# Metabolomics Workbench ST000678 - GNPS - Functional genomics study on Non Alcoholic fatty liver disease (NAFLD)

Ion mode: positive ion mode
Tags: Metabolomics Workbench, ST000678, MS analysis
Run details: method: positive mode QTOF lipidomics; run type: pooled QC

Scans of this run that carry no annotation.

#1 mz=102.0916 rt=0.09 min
Large [25-100%] at m/z 102.0882, 60.0448.
Medium [5-25%] at m/z 60.0810.
Small [0-5%] at m/z 84.0791, 58.0653.

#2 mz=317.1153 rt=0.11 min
Large [25-100%] at m/z 317.1144, 256.9623.
Medium [5-25%] at m/z 298.9532, 282.2505, 214.9554, 196.9164, 98.9756.
Small [0-5%] at m/z 300.2642, 300.2011, 282.1797, 274.9745, 258.2471, 257.9659, 256.9933, 216.9457, 216.1328, 210.9900, 136.9274, 128.9560, 89.1184, 88.1105, 59.0630.

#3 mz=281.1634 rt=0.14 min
Large [25-100%] at m/z 281.1638, 151.0277, 150.0259, 149.0226.
Medium [5-25%] at m/z 207.0905, 206.0874.
Small [0-5%] at m/z 263.1342, 239.1440, 205.0854, 202.0515, 198.0872, 197.1015, 160.9999, 127.0866, 123.0328, 122.0325, 121.0293, 94.0368, 93.0320, 84.0799, 57.0706.

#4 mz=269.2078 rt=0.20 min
Large [25-100%] at m/z 252.1759, 251.1944, 166.9460.
Medium [5-25%] at m/z 252.1530, 251.1554, 233.1771, 227.1292, 215.1718, 210.1610, 194.9511, 186.9882, 181.0781, 168.0912, 168.0628, 167.1567, 164.9488, 152.1043, 144.1507, 128.9509, 126.0137, 121.0954, 104.9902.

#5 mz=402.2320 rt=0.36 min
Large [25-100%] at m/z 385.1964.
Medium [5-25%] at m/z 367.1870, 348.7142, 339.1886, 301.1319, 286.7607, 261.9213, 177.1038, 133.0820, 114.8891, 112.8926, 103.0351, 89.0576.
Small [0-5%] at m/z 367.2870, 320.1030, 279.1450, 270.7993, 260.9182, 235.1084, 191.0845, 170.8490, 96.9170.

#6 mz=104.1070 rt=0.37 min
Large [25-100%] at m/z 104.1053, 60.0814.
Medium [5-25%] at m/z 58.0658.
Small [0-5%] at m/z 59.0732.

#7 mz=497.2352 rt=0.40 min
Large [25-100%] at m/z 497.2355.
Medium [5-25%] at m/z 316.9205, 218.9425, 136.9396.
Small [0-5%] at m/z 414.8936, 398.9273, 332.9573, 332.8935, 300.9464, 234.9168.

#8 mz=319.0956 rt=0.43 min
Large [25-100%] at m/z 319.0992.
Medium [5-25%] at m/z 236.9158, 220.9413, 138.9384, 136.9402.
Small [0-5%] at m/z 302.2338, 284.1924, 274.9106, 258.9872, 237.0923, 237.0556, 237.0212, 236.8834, 234.9151, 233.0363, 221.0169, 218.9426, 207.0205, 160.8989, 138.9962, 112.8974, 94.9299.

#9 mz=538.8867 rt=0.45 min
Large [25-100%] at m/z 538.8848, 456.8828, 292.8784, 276.9014, 112.8954.
Medium [5-25%] at m/z 502.8740, 479.0721, 478.9758, 460.8350, 441.1252, 441.0508, 440.9287, 440.9055, 426.1305, 425.1409, 361.1323, 300.9486, 277.0624, 232.9635, 218.9380, 176.8759, 136.9410.

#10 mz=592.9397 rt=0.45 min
Large [25-100%] at m/z 592.9382, 510.9384, 494.9600, 330.9578, 166.9499.
Medium [5-25%] at m/z 533.0944, 533.0138, 510.9502, 460.8779, 450.8906, 429.0540, 428.9366, 382.9554, 376.9332, 360.9500, 330.9738, 314.9732, 306.9084, 300.9448, 249.0351, 150.9736, 136.9438.

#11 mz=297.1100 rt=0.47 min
Large [25-100%] at m/z 297.1082.
Medium [5-25%] at m/z 280.1658, 150.0261, 149.0227, 133.0639.
Small [0-5%] at m/z 280.1295, 279.2352, 279.1928, 279.1573, 279.1406, 279.1227, 237.1626, 237.0996, 215.0986, 215.0605, 209.0560, 206.0883, 205.0850, 189.0942, 138.9351, 123.0803, 59.0625.

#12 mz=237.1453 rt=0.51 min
Large [25-100%] at m/z 237.1456, 194.0966.
Medium [5-25%] at m/z 219.0831, 195.9487, 195.1255, 193.0898, 192.0808, 179.0755, 177.0603, 167.0862, 163.0744, 158.9960, 154.9775, 138.9380, 136.9385, 123.0845, 113.9483, 111.0803.
Small [0-5%] at m/z 219.1820, 205.1263, 195.1360, 159.1177.

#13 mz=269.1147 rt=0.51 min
Large [25-100%] at m/z 251.1265, 209.1167.
Medium [5-25%] at m/z 251.1888, 225.0948, 195.0988, 186.9925, 153.0531, 139.0415.
Small [0-5%] at m/z 251.1637, 237.1519, 237.1352, 233.1520, 225.1437, 187.1482, 181.1178, 181.0623, 177.1655, 159.1186, 133.1024, 121.0627, 104.9932, 93.0715.

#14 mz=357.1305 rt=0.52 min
Large [25-100%] at m/z 357.1342.
Medium [5-25%] at m/z 322.2058, 275.0986, 134.0951.
Small [0-5%] at m/z 339.2591, 339.2285, 339.2018, 325.2074, 325.1646, 321.2261, 311.0076, 303.2364, 297.1314, 283.0516, 282.0670, 275.0525, 264.0594, 255.1047, 253.0955, 247.0872, 187.1492, 59.0618.

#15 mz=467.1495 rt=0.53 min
Large [25-100%] at m/z 467.1461.
Medium [5-25%] at m/z 450.3208, 450.1498, 432.3149, 414.3032, 394.0914.
Small [0-5%] at m/z 449.2162, 435.2635, 414.3335, 409.1725, 407.1688, 407.1342, 406.9662, 393.0767, 385.1902, 369.1800, 369.1543, 339.2758, 338.0315, 337.0334, 303.1430, 112.8980.

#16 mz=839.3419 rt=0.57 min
Large [25-100%] at m/z 453.1669, 425.1361.
Medium [5-25%] at m/z 839.3397.

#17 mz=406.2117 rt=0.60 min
Large [25-100%] at m/z 406.2132, 389.1875, 346.0211.
Medium [5-25%] at m/z 388.1841, 361.9654, 302.0270, 269.1286, 122.0671, 121.0648, 106.0751, 105.0700.
Small [0-5%] at m/z 371.2402, 371.1610, 324.0986, 284.0284, 282.1135, 268.1210, 258.0332, 147.0660, 123.0728, 93.0690, 69.0351.

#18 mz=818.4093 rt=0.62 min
Large [25-100%] at m/z 818.4107, 432.2383, 415.2116, 387.1790.
Medium [5-25%] at m/z 404.2052, 281.1380, 119.0856.
Small [0-5%] at m/z 397.2006, 295.1194, 267.1232, 135.0802, 105.0706.

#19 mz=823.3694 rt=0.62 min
Large [25-100%] at m/z 823.3677, 437.1941, 409.1628.
Medium [5-25%] at m/z 453.1686.
Small [0-5%] at m/z 435.8036, 409.2366.

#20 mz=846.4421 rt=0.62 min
Large [25-100%] at m/z 432.2379, 415.2114.
Medium [5-25%] at m/z 846.4421, 281.1384, 119.0854.
Small [0-5%] at m/z 397.2013, 295.1168, 135.0803.

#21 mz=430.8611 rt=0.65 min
Large [25-100%] at m/z 415.2147, 297.1328, 133.0635.
Medium [5-25%] at m/z 414.2000, 363.2690, 279.1222, 135.0794, 119.0831.
Small [0-5%] at m/z 151.0793, 105.0719.

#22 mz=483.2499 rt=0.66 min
Large [25-100%] at m/z 483.2471.
Medium [5-25%] at m/z 466.1877, 415.2144, 119.0846, 69.0462.
Small [0-5%] at m/z 481.7132, 447.3376, 447.2862, 434.1620, 430.3080, 423.2165, 423.1962, 415.2473, 411.3225, 397.2161, 388.2072, 332.1279, 281.1374, 178.1564, 135.0817, 129.0586, 107.0818.

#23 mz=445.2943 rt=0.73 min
Large [25-100%] at m/z 445.2976, 271.2065, 59.0630.
Medium [5-25%] at m/z 253.1933.
Small [0-5%] at m/z 428.2207, 427.3297, 427.2925, 409.2809, 399.3042, 399.2832, 385.1936, 385.1359, 363.1651, 224.1061, 185.1294, 175.1127, 171.1145, 159.1135, 157.1003, 133.1009, 121.0950, 119.0852.

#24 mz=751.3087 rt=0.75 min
Large [25-100%] at m/z 437.1935.
Medium [5-25%] at m/z 751.3085, 337.1047.
Small [0-5%] at m/z 453.1707, 337.2327.

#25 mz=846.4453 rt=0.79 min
Large [25-100%] at m/z 432.2382, 415.2112.
Medium [5-25%] at m/z 846.4418, 281.1374, 119.0856.
Small [0-5%] at m/z 397.2005, 295.1167, 135.0802.

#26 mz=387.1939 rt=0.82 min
Large [25-100%] at m/z 387.1953, 370.1856, 331.1294, 314.1241.
Medium [5-25%] at m/z 313.1193, 275.0650, 175.0147.
Small [0-5%] at m/z 369.1826, 351.3110, 327.0769, 258.0593, 257.0541, 231.0774, 228.0472, 227.0453, 173.1289, 147.1155, 105.0704, 84.0524, 83.0493, 59.0614, 57.0722.

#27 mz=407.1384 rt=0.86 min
Large [25-100%] at m/z 407.1411.
Small [0-5%] at m/z 389.3177, 375.2471, 372.2456, 371.3000, 361.1726, 351.1116, 351.0944, 347.2303, 347.0240, 346.0294, 325.1864, 175.0141, 145.0983, 121.0644, 59.0639.

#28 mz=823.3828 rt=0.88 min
Large [25-100%] at m/z 823.3812, 455.1666, 453.1680, 437.1949, 409.1701.
Medium [5-25%] at m/z 481.1620, 454.1713, 439.2009, 438.1999, 408.3072, 408.1832, 407.1845.
Small [0-5%] at m/z 545.1746, 481.2267, 425.1514, 409.3014, 409.2891, 409.2632, 409.2432, 409.2070, 409.1333, 381.1126.

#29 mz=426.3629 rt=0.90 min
Large [25-100%] at m/z 409.3173, 283.1739.
Medium [5-25%] at m/z 409.2496, 391.3057, 391.2785, 390.3404, 223.1704, 177.1145, 133.0852, 89.0616, 59.0613.
Small [0-5%] at m/z 408.3650, 363.2902, 355.2686, 259.2222, 221.1514, 215.2052, 205.1550, 163.1510, 88.1148, 85.1071, 71.0853.

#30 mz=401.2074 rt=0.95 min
Large [25-100%] at m/z 401.2070, 59.0628.
Medium [5-25%] at m/z 88.1129.
Small [0-5%] at m/z 384.3294, 384.2519, 384.1910, 383.3104, 383.2932, 366.2977, 352.2532, 348.2679, 345.1342, 334.2612, 319.1071, 300.1516, 240.1402, 239.1267, 234.1323, 178.0025, 134.0642, 119.0890, 89.1159.

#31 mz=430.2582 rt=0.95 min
Large [25-100%] at m/z 430.2611, 413.2114, 88.1120.
Medium [5-25%] at m/z 413.2826, 251.1270, 133.0633, 115.0754.
Small [0-5%] at m/z 413.3210, 412.3217, 395.3204, 395.1856, 381.2508, 377.2982, 363.2758, 349.2438, 314.1192, 313.1502, 299.1670, 279.1304, 279.1171, 135.0806, 119.0840.

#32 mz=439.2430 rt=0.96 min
Large [25-100%] at m/z 439.2470, 261.1147, 119.0846.
Medium [5-25%] at m/z 421.3349, 403.3159, 385.3141, 379.2047, 375.3256.
Small [0-5%] at m/z 421.3191, 407.2396, 379.1519, 303.2184, 295.1464, 261.1436, 253.1925, 171.1044, 151.0739, 135.0739, 133.0597, 111.0446, 97.0794, 81.0693.

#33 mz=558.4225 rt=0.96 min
Large [25-100%] at m/z 558.4159.
Medium [5-25%] at m/z 541.3876, 415.2604.
Small [0-5%] at m/z 541.4295, 541.3063, 541.2850, 498.1489, 365.1668, 347.2223, 336.1328, 335.1198, 291.1575, 275.2830, 274.2793, 179.1192, 171.1727, 162.1298, 144.1110, 133.0840, 102.1264, 88.1103, 59.0634.

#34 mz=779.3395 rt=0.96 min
Large [25-100%] at m/z 779.3428, 437.1928, 365.1352.
Medium [5-25%] at m/z 437.1460, 381.1271, 381.1087, 274.2713.
Small [0-5%] at m/z 467.1909, 467.1635, 437.2297, 436.1613, 407.1841, 381.2352, 275.2757, 274.2886.

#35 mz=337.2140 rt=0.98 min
Large [25-100%] at m/z 59.0617.
Medium [5-25%] at m/z 319.2701, 319.2291, 305.2017, 201.0314, 159.1165, 133.0646.
Small [0-5%] at m/z 305.2215, 302.2286, 301.2589, 287.2142, 279.0900, 277.1754, 254.1465, 254.0644, 234.8970, 221.1443, 212.1330, 187.1126, 157.1005, 123.0834, 119.0853.

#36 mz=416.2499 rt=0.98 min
Large [25-100%] at m/z 399.1926, 343.1316.
Medium [5-25%] at m/z 287.0677, 120.0885, 119.0851.
Small [0-5%] at m/z 381.1710, 331.2669, 313.1194, 307.2289, 283.1042, 282.1487, 279.1205, 235.1469, 227.0469, 175.0605, 175.0135, 135.0787, 134.0674, 133.0642, 88.1122, 83.0500, 74.0984.

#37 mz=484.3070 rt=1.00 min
Large [25-100%] at m/z 484.3056, 467.3700, 449.3620, 431.3506, 413.3403, 403.3565.
Medium [5-25%] at m/z 395.3384, 389.3395, 385.3441, 327.2074, 88.1123.
Small [0-5%] at m/z 465.9572, 371.3307, 327.1915, 319.2560, 291.2391, 279.2306, 277.2128, 217.1911, 177.1147, 149.1289, 133.0881.

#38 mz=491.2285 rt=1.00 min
Large [25-100%] at m/z 491.2298.
Medium [5-25%] at m/z 473.3601, 432.2211, 431.2131, 409.1730, 59.0625.
Small [0-5%] at m/z 474.3965, 456.3303, 456.2997, 456.2538, 455.3806, 455.3445, 455.3203, 437.3423, 431.0266, 427.3482, 385.3369, 365.1337, 286.2442, 283.0950, 146.9801, 104.1071.

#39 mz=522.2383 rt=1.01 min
Large [25-100%] at m/z 505.2173, 449.1484, 393.0860.
Medium [5-25%] at m/z 385.1674, 337.0255, 105.0705.
Small [0-5%] at m/z 505.3155, 487.3510, 481.0908, 466.1809, 265.1089, 260.9916, 129.0515, 119.0517.

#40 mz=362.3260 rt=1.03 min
Large [25-100%] at m/z 362.3248.
Medium [5-25%] at m/z 345.1573, 313.2038, 300.2894, 165.0802, 164.0773, 163.0747.
Small [0-5%] at m/z 345.2677, 345.2329, 344.3136, 327.2489, 313.2458, 313.2319, 301.0232, 295.2236, 263.2023, 256.2592, 253.2269, 185.1502, 107.0380, 106.0374, 105.0335.

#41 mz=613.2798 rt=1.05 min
Large [25-100%] at m/z 335.1246.
Medium [5-25%] at m/z 613.2750, 301.1415.

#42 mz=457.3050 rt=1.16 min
Large [25-100%] at m/z 457.3049.
Medium [5-25%] at m/z 399.2556, 337.2047, 59.0635.
Small [0-5%] at m/z 440.3412, 440.2995, 440.2661, 439.3416, 422.3361, 421.3637, 404.3184, 403.3571, 397.2209, 397.1928, 304.2682, 288.2481, 180.9750, 161.1370, 121.1036, 119.0883, 88.1126, 60.0843.

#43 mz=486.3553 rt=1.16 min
Large [25-100%] at m/z 486.3521, 88.1135.
Medium [5-25%] at m/z 469.3819, 451.3757, 433.3658, 415.3563, 399.2422.
Small [0-5%] at m/z 469.3303, 469.1829, 451.3428, 433.3290, 423.2287, 419.3367, 405.3665, 401.3060, 397.3560, 391.3579, 383.1147, 335.2676, 319.2570, 235.1576, 59.0625.

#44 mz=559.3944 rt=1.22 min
Large [25-100%] at m/z 559.3973, 500.2259.
Medium [5-25%] at m/z 499.2172, 162.9546, 104.1072.
Small [0-5%] at m/z 105.1108.

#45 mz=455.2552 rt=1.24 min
Large [25-100%] at m/z 455.2524, 59.0627.
Medium [5-25%] at m/z 437.3611, 419.3649, 401.3421, 391.3541.
Small [0-5%] at m/z 438.2707, 437.3242, 419.3516, 419.3394, 395.3739, 395.2126, 383.3264, 284.1842, 284.1651, 223.1594, 133.0856, 117.0651, 104.1087.

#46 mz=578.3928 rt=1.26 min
Large [25-100%] at m/z 520.3401.
Medium [5-25%] at m/z 578.3922, 502.3297, 184.0736.
Small [0-5%] at m/z 104.1070.

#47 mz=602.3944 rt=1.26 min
Large [25-100%] at m/z 544.3394.
Medium [5-25%] at m/z 602.3925, 526.3289, 184.0725.
Small [0-5%] at m/z 542.3171, 104.1074.

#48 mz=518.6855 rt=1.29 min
Large [25-100%] at m/z 516.3186, 502.3340, 500.3083, 438.3733, 421.3389, 381.3051, 184.0759.
Medium [5-25%] at m/z 501.2646, 494.3177, 483.3468, 483.3220, 483.3012, 483.2672, 455.3170, 455.1730, 447.3293, 421.3615, 319.1883, 239.1473, 133.0851, 104.1095, 89.0636.

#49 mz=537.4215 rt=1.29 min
Large [25-100%] at m/z 537.4275, 520.3851, 519.4032, 502.3950, 501.3930.
Medium [5-25%] at m/z 520.4135, 520.2437, 501.3506, 484.3745, 483.3949, 466.3708, 465.3769, 399.2989, 391.3474, 389.3326, 347.2812, 344.2814, 334.2804, 279.2218, 249.1862, 203.1410, 199.1460.

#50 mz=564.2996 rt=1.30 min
Large [25-100%] at m/z 564.3035, 547.2645, 461.2078, 413.1953, 133.0648.
Medium [5-25%] at m/z 547.2859, 520.3426, 503.1905, 503.1677, 411.1807, 395.1960, 279.1208, 119.0848.
Small [0-5%] at m/z 534.7822, 521.1986, 465.3906, 443.9848, 395.1755, 367.1867, 279.1334, 265.1630, 129.0600.

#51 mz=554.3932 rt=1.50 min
Large [25-100%] at m/z 496.3405.
Medium [5-25%] at m/z 554.3942, 478.3293, 184.0724.
Small [0-5%] at m/z 104.1072.

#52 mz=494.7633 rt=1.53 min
Large [25-100%] at m/z 478.3213, 459.3674, 434.3860, 398.3441, 187.1496, 184.0788.
Medium [5-25%] at m/z 477.3916, 435.2778.

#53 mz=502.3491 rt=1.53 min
Large [25-100%] at m/z 502.3470, 443.2751.
Medium [5-25%] at m/z 485.3484.
Small [0-5%] at m/z 500.7500, 496.3459, 485.2845, 484.2867, 478.3441, 425.2621, 399.2542, 361.2791, 359.2066, 335.2565, 319.2871, 313.2746, 291.2316, 247.2018, 209.1181, 165.0874, 161.0186, 133.0851, 104.1085.

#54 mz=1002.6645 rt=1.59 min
Large [25-100%] at m/z 1002.6573, 991.6716.
Medium [5-25%] at m/z 496.3390.
Small [0-5%] at m/z 999.4659, 992.6667, 910.5372, 754.9868, 534.2949, 518.3215, 510.3542, 478.3282, 459.2497, 184.0728.

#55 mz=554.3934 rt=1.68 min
Large [25-100%] at m/z 496.3409.
Medium [5-25%] at m/z 554.3939, 478.3284, 184.0729.
Small [0-5%] at m/z 104.1072.

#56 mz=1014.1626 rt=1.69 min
Large [25-100%] at m/z 1014.1551, 519.3228, 518.3216, 459.2495.
Medium [5-25%] at m/z 460.2505.
Small [0-5%] at m/z 1011.4466, 544.3374, 104.1082.

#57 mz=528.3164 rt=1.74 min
Large [25-100%] at m/z 528.3222, 469.2914.
Medium [5-25%] at m/z 510.2930, 387.2895, 104.1070.
Small [0-5%] at m/z 511.4072, 504.3595, 504.3322, 498.7794, 478.3349, 431.1908, 425.2616, 356.3008, 345.2974, 339.3106, 339.2841, 240.1047, 184.0766, 161.0279, 161.0162, 131.0043, 86.0983.

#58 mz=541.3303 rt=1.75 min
Large [25-100%] at m/z 541.3274.
Medium [5-25%] at m/z 523.4355, 504.3402.
Small [0-5%] at m/z 524.4478, 522.3482, 511.8145, 511.7893, 506.4278, 505.4420, 505.4136, 500.2731, 487.4175, 470.4068, 460.4002, 457.2028, 457.1894, 445.2767, 339.2893, 321.2012, 184.0767, 162.9435, 104.1072.

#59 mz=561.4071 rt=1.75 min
Large [25-100%] at m/z 561.4099, 502.2421.
Medium [5-25%] at m/z 501.2395, 104.1067.
Small [0-5%] at m/z 559.5189, 543.3881, 59.0629.

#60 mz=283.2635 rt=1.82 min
Large [25-100%] at m/z 251.2006, 223.1642, 205.1975, 201.2038, 171.0270, 153.0303, 114.9633, 102.9666, 98.0226.
Medium [5-25%] at m/z 227.0744, 149.1275, 114.9524, 113.0611, 97.1031.

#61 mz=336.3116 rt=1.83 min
Large [25-100%] at m/z 336.3158, 319.2886, 151.0964.
Medium [5-25%] at m/z 133.0886, 89.0601.
Small [0-5%] at m/z 301.2879, 295.2018, 254.2534, 235.2403, 226.2150, 213.2098, 175.1489, 169.1534, 161.1328, 109.1000, 107.0706, 95.0852, 69.0727, 57.0718.

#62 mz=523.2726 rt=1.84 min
Large [25-100%] at m/z 505.3507, 185.0763, 184.0734.
Medium [5-25%] at m/z 340.2958, 124.9996, 105.1105, 104.1076.
Small [0-5%] at m/z 523.2656, 521.7020, 446.2754, 86.0974.

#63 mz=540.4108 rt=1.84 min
Large [25-100%] at m/z 540.4111, 482.3612.
Medium [5-25%] at m/z 523.4171, 522.3845, 505.4351, 505.4108, 481.3373.
Small [0-5%] at m/z 522.4453, 522.4280, 522.3958, 495.3949, 487.4246, 487.4048, 480.3524, 477.4299, 477.3836, 469.4059, 469.3886, 350.3038, 327.1926, 184.0741, 104.1081.
